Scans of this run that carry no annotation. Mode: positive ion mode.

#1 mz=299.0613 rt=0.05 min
tall (over 33%): 285.0281, 268.9966
medium (8 to 33%): 91.0577, 73.0474, 283.0496, 227.0414
short (up to 8%): 299.0623, 224.9936, 267.0182, 225.0427

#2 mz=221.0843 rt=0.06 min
tall (over 33%): 91.0577, 73.0473
medium (8 to 33%): 221.0848

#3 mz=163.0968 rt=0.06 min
tall (over 33%): 91.0577
medium (8 to 33%): 73.0473, 149.0446, 93.0370
short (up to 8%): 135.0801, 75.0266, 121.0649, 105.0699

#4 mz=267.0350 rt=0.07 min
tall (over 33%): 91.0578, 73.0474
medium (8 to 33%): 220.2421, 229.0013, 252.9833, 267.0316, 68.9864, 258.1135, 265.0200, 247.0124

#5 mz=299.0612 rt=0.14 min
tall (over 33%): 285.0275, 268.9965
medium (8 to 33%): 91.0578, 283.0495, 227.0399, 73.0473
short (up to 8%): 299.0614, 93.0541, 267.0168, 240.1486

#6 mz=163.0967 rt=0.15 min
tall (over 33%): 91.0577
medium (8 to 33%): 73.0473, 149.0448, 93.0369
short (up to 8%): 75.0265, 105.0698, 135.0802, 123.0801, 121.0649

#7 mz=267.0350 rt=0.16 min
tall (over 33%): 91.0578, 73.0473
medium (8 to 33%): 229.0007, 220.2586, 252.9830, 220.2341, 227.0216, 267.0323, 245.0403
short (up to 8%): 101.0920

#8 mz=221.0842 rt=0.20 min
tall (over 33%): 91.0577, 73.0473
medium (8 to 33%): 221.0847

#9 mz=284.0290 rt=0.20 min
tall (over 33%): 269.9768, 270.0015, 73.0472
medium (8 to 33%): 225.0085, 93.0546

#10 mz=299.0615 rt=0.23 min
tall (over 33%): 299.0619, 285.0286
medium (8 to 33%): 268.9967, 73.0475, 91.0574, 283.0255, 119.9240, 120.1142
short (up to 8%): 107.9518, 74.9478

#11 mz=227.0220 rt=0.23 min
tall (over 33%): 90.9770
medium (8 to 33%): 149.9613, 225.0096, 86.0968, 70.0658
short (up to 8%): 57.9375, 79.0751, 186.9025, 197.0137, 85.0969

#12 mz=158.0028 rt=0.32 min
tall (over 33%): 125.0025, 97.0079
medium (8 to 33%): 106.9921, 78.9975
short (up to 8%): 72.0813, 113.0600

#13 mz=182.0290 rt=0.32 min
tall (over 33%): 159.0130
medium (8 to 33%): 130.9818, 116.9663, 144.9973, 156.9972
short (up to 8%): 80.9457, 175.0075

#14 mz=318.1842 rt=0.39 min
tall (over 33%): 74.0969
medium (8 to 33%): 181.0966, 57.0706, 245.0947
short (up to 8%): 225.0022, 230.1770, 56.9119, 208.9223, 58.0613

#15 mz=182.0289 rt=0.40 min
tall (over 33%): 159.0129
medium (8 to 33%): 130.9817, 116.9663, 144.9972
short (up to 8%): 156.9973, 80.9454, 175.0080

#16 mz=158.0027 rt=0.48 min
tall (over 33%): 125.0025, 97.0079
medium (8 to 33%): 106.9922
short (up to 8%): 78.9975, 113.0598, 72.0814

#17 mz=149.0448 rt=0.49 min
tall (over 33%): 91.0577, 121.0283, 149.0446, 93.0370, 73.0473, 75.0268
medium (8 to 33%): 103.0541, 82.0541, 121.0384

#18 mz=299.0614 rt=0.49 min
tall (over 33%): 299.0612
medium (8 to 33%): 285.0287, 283.0310, 91.0577, 268.9941
short (up to 8%): 225.0076

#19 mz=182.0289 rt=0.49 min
tall (over 33%): 159.0129
medium (8 to 33%): 130.9818, 116.9663, 144.9971
short (up to 8%): 156.9972, 80.9454, 175.0073

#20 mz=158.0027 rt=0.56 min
tall (over 33%): 125.0025, 97.0079
medium (8 to 33%): 106.9921
short (up to 8%): 78.9975, 72.0813, 113.0600

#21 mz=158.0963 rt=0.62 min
tall (over 33%): 125.0025, 158.0962, 97.0079
medium (8 to 33%): 106.9921, 78.9974
short (up to 8%): 55.9351, 113.0599, 72.0814, 146.9610, 128.9506

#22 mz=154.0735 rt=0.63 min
tall (over 33%): 130.9818
medium (8 to 33%): 116.9662, 154.0738, 70.0657

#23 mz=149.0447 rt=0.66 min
tall (over 33%): 91.0577, 149.0448, 93.0371, 73.0473, 121.0283
medium (8 to 33%): 75.0265, 65.0391

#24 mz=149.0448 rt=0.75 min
tall (over 33%): 91.0577, 149.0447, 93.0372, 73.0472, 121.0285
medium (8 to 33%): 75.0266, 121.0382, 133.0146, 104.9480

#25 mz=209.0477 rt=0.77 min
tall (over 33%): 209.0474, 203.9380

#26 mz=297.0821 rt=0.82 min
tall (over 33%): 283.0301, 266.9987
medium (8 to 33%): 91.0577, 271.0739, 281.0507, 73.0471, 225.0424, 253.0629
short (up to 8%): 287.0686, 265.0180

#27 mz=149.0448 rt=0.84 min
tall (over 33%): 91.0577, 93.0371, 149.0442, 73.0472, 121.0284
medium (8 to 33%): 75.0265, 65.0390, 121.0379, 81.8712

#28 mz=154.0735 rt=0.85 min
tall (over 33%): 130.9818
medium (8 to 33%): 154.0735, 116.9662, 70.0657

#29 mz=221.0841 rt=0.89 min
tall (over 33%): 91.0577, 73.0473
short (up to 8%): 221.0813, 57.0705

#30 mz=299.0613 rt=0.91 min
tall (over 33%): 299.0609
medium (8 to 33%): 285.0302, 283.0284, 221.1463, 91.0577
short (up to 8%): 281.0511, 73.0470, 287.0775, 134.1426, 244.2509

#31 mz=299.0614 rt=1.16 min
tall (over 33%): 299.0613, 285.0273
medium (8 to 33%): 283.0300, 91.0577, 221.1100
short (up to 8%): 221.0885, 268.9963, 73.0473

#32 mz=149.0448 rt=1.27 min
tall (over 33%): 91.0578, 93.0372, 149.0448, 73.0472, 121.0284, 75.0266
medium (8 to 33%): 121.0382, 115.9698, 131.0493, 65.0390

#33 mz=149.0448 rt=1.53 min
tall (over 33%): 91.0577, 149.0444, 73.0474, 93.0371
medium (8 to 33%): 75.0265, 121.0282, 65.0393, 115.9701, 60.9194

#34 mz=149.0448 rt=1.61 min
tall (over 33%): 91.0577, 149.0444, 93.0375, 73.0471, 121.0286
medium (8 to 33%): 75.0265, 65.0391, 131.0484, 108.9339

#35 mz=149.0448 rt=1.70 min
tall (over 33%): 91.0578, 149.0445, 73.0474, 93.0371, 121.0283
medium (8 to 33%): 75.0265, 65.0392, 121.0378, 131.0491, 83.0450

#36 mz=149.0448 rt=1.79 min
tall (over 33%): 91.0577, 149.0447, 121.0283, 93.0367
medium (8 to 33%): 75.0267, 73.0474, 115.9693, 121.0379, 65.0391, 75.8802

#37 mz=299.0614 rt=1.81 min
tall (over 33%): 299.0611
medium (8 to 33%): 285.0266, 283.0299, 268.9965, 91.0577
short (up to 8%): 281.0512

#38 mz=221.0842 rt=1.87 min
tall (over 33%): 91.0577, 73.0474
short (up to 8%): 193.1599, 93.0369, 121.0650

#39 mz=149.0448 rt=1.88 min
tall (over 33%): 91.0578, 149.0449, 93.0373, 73.0474
medium (8 to 33%): 121.0284, 75.0266, 115.9700, 121.0481
short (up to 8%): 105.8998, 79.9229

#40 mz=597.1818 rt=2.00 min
tall (over 33%): 343.0764
medium (8 to 33%): 353.0610, 569.1860
short (up to 8%): 371.0717, 176.0238

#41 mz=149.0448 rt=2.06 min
tall (over 33%): 91.0579, 93.0371, 149.0444, 73.0472, 121.0283
medium (8 to 33%): 75.0268, 65.0390, 115.9697, 121.0392

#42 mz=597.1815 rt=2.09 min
tall (over 33%): 343.0765
medium (8 to 33%): 353.0619, 569.1851
short (up to 8%): 303.3284, 343.1251

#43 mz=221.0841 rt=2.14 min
tall (over 33%): 91.0578, 73.0474
medium (8 to 33%): 221.0824
short (up to 8%): 111.0802

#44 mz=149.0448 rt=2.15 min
tall (over 33%): 91.0578, 149.0445, 93.0371, 73.0472
medium (8 to 33%): 121.0284, 75.0266, 65.0390, 121.0392, 115.9699

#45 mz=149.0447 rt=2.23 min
tall (over 33%): 91.0578, 93.0372, 149.0447, 73.0474, 121.0284
medium (8 to 33%): 75.0265, 115.9703, 65.0393, 75.9016

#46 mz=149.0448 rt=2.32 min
tall (over 33%): 91.0580, 121.0284, 73.0473, 93.0369, 149.0449
medium (8 to 33%): 75.0265, 65.0390, 121.0384, 115.9696, 116.1482

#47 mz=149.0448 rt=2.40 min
tall (over 33%): 91.0579, 149.0441, 93.0373, 73.0475, 121.0283
medium (8 to 33%): 75.0267, 115.9699, 121.0390, 133.0142, 65.0390

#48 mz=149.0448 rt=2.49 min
tall (over 33%): 91.0578, 93.0371, 149.0449, 121.0283, 73.0472
medium (8 to 33%): 75.0267, 121.0385, 65.0392, 138.9861, 66.9527

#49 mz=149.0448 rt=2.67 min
tall (over 33%): 91.0578, 121.0287, 93.0372, 73.0472, 149.0449
medium (8 to 33%): 75.0266, 115.9697, 65.0391, 129.1366, 121.0377

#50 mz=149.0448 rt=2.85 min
tall (over 33%): 91.0579, 93.0374, 149.0443, 73.0472, 121.0284
medium (8 to 33%): 75.0268, 65.0391, 115.9698, 121.0378

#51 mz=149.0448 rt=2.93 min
tall (over 33%): 91.0578, 149.0441, 121.0283, 93.0367, 73.0472
medium (8 to 33%): 75.0266, 65.0392, 121.0389, 115.9706, 51.9744

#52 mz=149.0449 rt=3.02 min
tall (over 33%): 91.0579, 93.0371, 149.0455, 121.0285, 73.0472
medium (8 to 33%): 75.0264, 131.0491, 65.0394, 115.9706, 102.0702

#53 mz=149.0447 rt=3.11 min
tall (over 33%): 91.0577, 149.0443, 73.0472, 121.0283, 93.0367
medium (8 to 33%): 75.0267, 65.0390, 121.0382, 80.9285

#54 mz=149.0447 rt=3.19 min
tall (over 33%): 91.0577, 93.0373, 149.0449, 73.0471, 121.0284
medium (8 to 33%): 75.0267, 121.0391, 93.0700, 138.9858, 65.0392

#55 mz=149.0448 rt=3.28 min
tall (over 33%): 91.0577, 149.0443, 93.0373, 73.0474, 121.0286, 75.0266
medium (8 to 33%): 65.0391, 121.0389, 93.1126, 132.9634

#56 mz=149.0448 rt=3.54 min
tall (over 33%): 91.0578, 93.0372, 121.0284, 149.0446, 73.0472, 75.0267
medium (8 to 33%): 65.0391, 121.1022, 121.0384, 106.9487

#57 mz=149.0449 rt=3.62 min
tall (over 33%): 91.0577, 121.0284, 149.0450, 93.0369, 73.0471
medium (8 to 33%): 75.0267, 121.0378, 121.0645, 78.9250

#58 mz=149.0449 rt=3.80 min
tall (over 33%): 121.0287, 91.0578, 149.0437, 93.0375, 65.0393, 73.0473
medium (8 to 33%): 75.0268, 93.0702
short (up to 8%): 63.0539

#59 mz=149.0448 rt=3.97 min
tall (over 33%): 91.0577, 149.0446, 121.0285, 93.0366, 73.0473
medium (8 to 33%): 75.0267, 79.0542, 121.0380, 107.0674

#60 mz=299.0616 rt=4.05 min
tall (over 33%): 255.1332, 299.0631
medium (8 to 33%): 195.1382, 221.1091, 285.0269, 219.1906, 211.9496
short (up to 8%): 58.9952, 137.0071, 61.8846

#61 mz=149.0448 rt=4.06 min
tall (over 33%): 91.0577, 121.0292, 149.0448, 73.0472, 93.0368
medium (8 to 33%): 75.0266, 121.0387, 65.0393, 107.0853

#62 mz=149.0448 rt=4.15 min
tall (over 33%): 91.0578, 121.0287, 149.0443, 93.0365, 73.0471, 75.0266
medium (8 to 33%): 65.0392, 84.0799

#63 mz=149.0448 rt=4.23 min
tall (over 33%): 91.0577, 121.0284, 149.0442, 73.0471, 93.0368
medium (8 to 33%): 65.0391, 75.0266, 121.0387

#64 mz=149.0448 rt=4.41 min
tall (over 33%): 91.0579, 121.0284, 73.0472, 149.0448, 93.0367
medium (8 to 33%): 75.0265, 121.0386, 65.0392, 114.1449

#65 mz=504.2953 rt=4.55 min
tall (over 33%): 74.0969
medium (8 to 33%): 133.0648, 57.0705
short (up to 8%): 219.1334, 219.1077, 290.2463, 297.1347

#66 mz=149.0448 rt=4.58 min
tall (over 33%): 91.0579, 93.0372, 121.0284, 149.0448, 73.0473
medium (8 to 33%): 75.0266, 65.0390, 121.0388, 99.9521, 108.9426

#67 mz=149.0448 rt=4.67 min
tall (over 33%): 91.0579, 121.0283, 149.0447, 93.0372, 73.0472
medium (8 to 33%): 75.0263, 65.0392, 121.0647, 68.0880, 56.9481

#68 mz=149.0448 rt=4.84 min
tall (over 33%): 91.0578, 149.0445, 121.0285, 93.0367, 73.0471
medium (8 to 33%): 75.0264, 65.0393, 121.0388, 120.9786, 121.1012

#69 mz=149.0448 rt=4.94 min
tall (over 33%): 91.0579, 121.0284, 73.0475, 149.0449, 93.0367
medium (8 to 33%): 75.0265, 65.0391, 96.8898, 50.9817

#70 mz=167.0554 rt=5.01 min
tall (over 33%): 139.1230, 167.0555
medium (8 to 33%): 84.9601, 95.0496, 107.0857

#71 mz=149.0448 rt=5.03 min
tall (over 33%): 91.0579, 121.0285, 149.0448, 93.0368, 73.0472
medium (8 to 33%): 75.0266, 121.0389, 65.0392, 111.9695

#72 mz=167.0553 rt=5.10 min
tall (over 33%): 139.1230, 167.0555, 84.9599, 107.0854, 95.0490, 83.0858
medium (8 to 33%): 79.0547, 66.9187, 79.8952, 88.0393

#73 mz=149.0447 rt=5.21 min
tall (over 33%): 91.0578, 149.0449, 121.0284, 73.0471, 75.0266, 93.0366
medium (8 to 33%): 65.0393, 93.0698, 121.0389

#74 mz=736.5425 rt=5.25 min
tall (over 33%): 74.0970
medium (8 to 33%): 57.0705, 495.2662
short (up to 8%): 439.2038, 225.0378, 383.1408, 551.3261, 305.9228, 646.6719, 261.3062

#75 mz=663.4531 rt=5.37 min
tall (over 33%): 495.2653, 439.2032, 383.1404, 327.0771, 551.3280
medium (8 to 33%): 57.0706
short (up to 8%): 607.3887, 303.3358, 303.2999, 495.1822

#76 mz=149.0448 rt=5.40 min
tall (over 33%): 91.0576, 121.0287, 73.0472, 93.0367, 149.0444
medium (8 to 33%): 75.0265, 121.0375, 144.0634, 141.1189

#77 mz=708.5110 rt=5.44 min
tall (over 33%): 495.2651, 439.2029, 551.3264, 383.1406
medium (8 to 33%): 607.3911, 219.1095, 327.0770, 57.0704
short (up to 8%): 91.8618

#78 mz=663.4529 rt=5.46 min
tall (over 33%): 495.2654, 439.2028, 383.1398, 327.0776, 551.3269
medium (8 to 33%): 57.0705, 607.3896
short (up to 8%): 55.0281, 224.2592, 495.3503

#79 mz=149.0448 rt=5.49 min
tall (over 33%): 91.0579, 121.0285, 93.0367, 149.0449, 75.0269
medium (8 to 33%): 73.0474, 65.0393, 121.0390, 93.0703, 68.0966

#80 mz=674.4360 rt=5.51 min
tall (over 33%): 574.3468, 674.4363, 184.1696, 84.0812, 345.1609, 377.1350
medium (8 to 33%): 321.0703, 517.2886, 401.2230, 534.3156

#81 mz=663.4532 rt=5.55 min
tall (over 33%): 495.2653, 439.2028, 383.1402, 327.0777, 551.3279
medium (8 to 33%): 57.0705
short (up to 8%): 607.3915, 251.0467, 55.0280

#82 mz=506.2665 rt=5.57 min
tall (over 33%): 74.0969
medium (8 to 33%): 119.0856, 57.0705

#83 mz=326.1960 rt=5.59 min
tall (over 33%): 171.0137, 237.0970
medium (8 to 33%): 303.1798, 155.0186, 221.1010, 219.0504, 153.0034
short (up to 8%): 303.3307, 219.0867

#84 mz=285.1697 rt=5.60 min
tall (over 33%): 171.0137
medium (8 to 33%): 155.0188, 237.0970, 153.0032
short (up to 8%): 221.1021

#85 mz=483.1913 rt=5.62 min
tall (over 33%): 249.0654, 267.0761
medium (8 to 33%): 363.1118, 447.1701, 220.0791, 251.0806
short (up to 8%): 197.0956, 269.0910, 193.0756, 429.1573

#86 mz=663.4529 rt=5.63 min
tall (over 33%): 495.2650, 439.2025, 383.1399, 327.0773, 551.3275
medium (8 to 33%): 57.0705, 607.3904
short (up to 8%): 251.0464, 55.0277

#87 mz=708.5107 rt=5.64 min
tall (over 33%): 495.2650, 439.2028, 551.3275, 383.1401
medium (8 to 33%): 607.3898, 327.0772, 57.0705
short (up to 8%): 663.4483, 551.4241

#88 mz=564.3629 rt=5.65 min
tall (over 33%): 74.0969
medium (8 to 33%): 57.0704
short (up to 8%): 97.0196, 58.9617

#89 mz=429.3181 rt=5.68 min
tall (over 33%): 429.3185
medium (8 to 33%): 219.2690, 133.0647
short (up to 8%): 91.0574, 303.3249, 156.8568, 325.8633, 81.0129

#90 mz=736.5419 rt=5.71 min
tall (over 33%): 74.0969
medium (8 to 33%): 57.0705, 495.2651
short (up to 8%): 439.2027, 551.3277, 383.1401, 607.3891

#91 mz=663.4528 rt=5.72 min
tall (over 33%): 495.2650, 439.2027, 383.1400, 327.0776, 551.3277
medium (8 to 33%): 57.0705
short (up to 8%): 607.3898, 55.0278, 251.0466

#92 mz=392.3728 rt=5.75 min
tall (over 33%): 74.0969
medium (8 to 33%): 57.0706, 303.3143
short (up to 8%): 312.3346, 247.9425, 363.7211, 91.1204, 304.2588

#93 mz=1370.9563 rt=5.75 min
tall (over 33%): 495.2651, 607.3903, 551.3276, 439.2027, 663.4526
medium (8 to 33%): 383.1399, 327.0770
short (up to 8%): 221.1753

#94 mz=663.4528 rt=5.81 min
tall (over 33%): 495.2649, 439.2026, 383.1400, 327.0775, 551.3276
medium (8 to 33%): 57.0705
short (up to 8%): 607.3900, 55.0281, 251.0464

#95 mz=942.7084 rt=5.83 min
tall (over 33%): 495.2650, 439.2028, 551.3270, 383.1398
medium (8 to 33%): 607.3902, 327.0772
short (up to 8%): 663.4490

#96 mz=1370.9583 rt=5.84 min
tall (over 33%): 495.2654, 439.2027, 496.2690, 551.3279, 607.3903, 383.1400, 608.3941
medium (8 to 33%): 552.3314, 664.4562, 663.4527

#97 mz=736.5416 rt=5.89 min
tall (over 33%): 74.0969
medium (8 to 33%): 57.0705, 495.2651
short (up to 8%): 439.2028, 551.3276, 383.1402, 607.3904

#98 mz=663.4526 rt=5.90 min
tall (over 33%): 495.2649, 439.2026, 383.1400, 327.0775, 551.3277
medium (8 to 33%): 57.0705
short (up to 8%): 607.3905, 55.0281, 251.0466

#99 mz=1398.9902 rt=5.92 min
tall (over 33%): 495.2650, 439.2026, 551.3273, 607.3908, 496.2678, 663.4530, 383.1404, 608.3934
medium (8 to 33%): 552.3325, 664.4571

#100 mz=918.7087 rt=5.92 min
tall (over 33%): 495.2652, 439.2029, 551.3275, 383.1403
medium (8 to 33%): 607.3903, 327.0776
short (up to 8%): 663.4502

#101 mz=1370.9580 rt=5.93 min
tall (over 33%): 495.2653, 439.2027, 496.2685, 551.3271, 607.3914, 608.3934, 383.1400
medium (8 to 33%): 552.3309, 663.4537, 664.4576

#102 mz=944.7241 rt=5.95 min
tall (over 33%): 495.2647, 439.2024, 551.3273, 383.1398
medium (8 to 33%): 607.3899, 327.0774
short (up to 8%): 663.4523

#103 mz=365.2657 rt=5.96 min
tall (over 33%): 365.2651
medium (8 to 33%): 305.2437, 83.0107, 303.3423, 303.3065
short (up to 8%): 169.1470, 309.2001

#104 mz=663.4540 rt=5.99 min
tall (over 33%): 495.2648, 439.2024, 383.1399, 327.0774
medium (8 to 33%): 551.3275, 57.0705
short (up to 8%): 607.3902, 55.0280, 251.0466

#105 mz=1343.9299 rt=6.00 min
tall (over 33%): 495.2653, 439.2024, 496.2690, 551.3281, 383.1403, 607.3898, 608.3941
medium (8 to 33%): 552.3303, 440.2072, 663.4544

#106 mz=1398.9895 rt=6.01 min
tall (over 33%): 495.2651, 439.2028, 496.2691, 551.3271, 607.3910, 383.1397, 608.3932
medium (8 to 33%): 663.4525, 552.3312, 664.4558

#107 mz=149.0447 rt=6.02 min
tall (over 33%): 91.0576, 121.0283, 73.0475, 93.0371, 75.0266, 149.0449, 121.0390
medium (8 to 33%): 79.9558

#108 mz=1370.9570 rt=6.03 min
tall (over 33%): 495.2651, 551.3276, 607.3903, 439.2027, 663.4526
medium (8 to 33%): 383.1401, 327.0777

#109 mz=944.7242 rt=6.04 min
tall (over 33%): 495.2657, 439.2029, 551.3283, 383.1410
medium (8 to 33%): 607.3900, 327.0788
short (up to 8%): 663.4470, 495.3491

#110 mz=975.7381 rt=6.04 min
tall (over 33%): 975.7366
medium (8 to 33%): 601.3826, 657.4444, 545.3186
short (up to 8%): 675.4562, 147.1171, 713.5130, 644.7202, 340.8174, 191.2060

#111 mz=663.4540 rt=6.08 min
tall (over 33%): 495.2649, 439.2025, 383.1400, 327.0775, 551.3275
medium (8 to 33%): 57.0705
short (up to 8%): 607.3904, 55.0280

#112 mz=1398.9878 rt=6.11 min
tall (over 33%): 495.2654, 607.3906, 439.2032, 551.3278, 663.4529
medium (8 to 33%): 383.1403, 327.0771
short (up to 8%): 218.7635

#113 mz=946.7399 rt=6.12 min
tall (over 33%): 495.2651, 439.2027, 551.3278, 383.1401
medium (8 to 33%): 607.3903, 327.0777
short (up to 8%): 663.4523

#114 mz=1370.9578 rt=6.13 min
tall (over 33%): 495.2652, 439.2028, 496.2690, 551.3278, 607.3904, 608.3939, 383.1402
medium (8 to 33%): 552.3314, 663.4528, 664.4561

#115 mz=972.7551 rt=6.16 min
tall (over 33%): 495.2650, 439.2025, 551.3276, 383.1400
medium (8 to 33%): 607.3900, 327.0774
short (up to 8%): 663.4521

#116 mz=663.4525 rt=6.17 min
tall (over 33%): 495.2648, 439.2025, 383.1399, 327.0774, 551.3275
medium (8 to 33%): 57.0705
short (up to 8%): 607.3903, 251.0463, 55.0281

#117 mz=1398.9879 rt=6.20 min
tall (over 33%): 495.2653, 607.3903, 551.3279, 439.2028, 663.4527
medium (8 to 33%): 383.1402, 327.0777
short (up to 8%): 736.5432

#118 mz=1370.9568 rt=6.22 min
tall (over 33%): 495.2651, 551.3276, 607.3905, 439.2026
medium (8 to 33%): 663.4525, 383.1402, 327.0775

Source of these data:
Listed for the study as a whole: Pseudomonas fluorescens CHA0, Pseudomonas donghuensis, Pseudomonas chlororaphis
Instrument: Q Exactive HF
Preparation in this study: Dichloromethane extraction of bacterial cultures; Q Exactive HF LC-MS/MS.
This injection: extract: dichloromethane
Project: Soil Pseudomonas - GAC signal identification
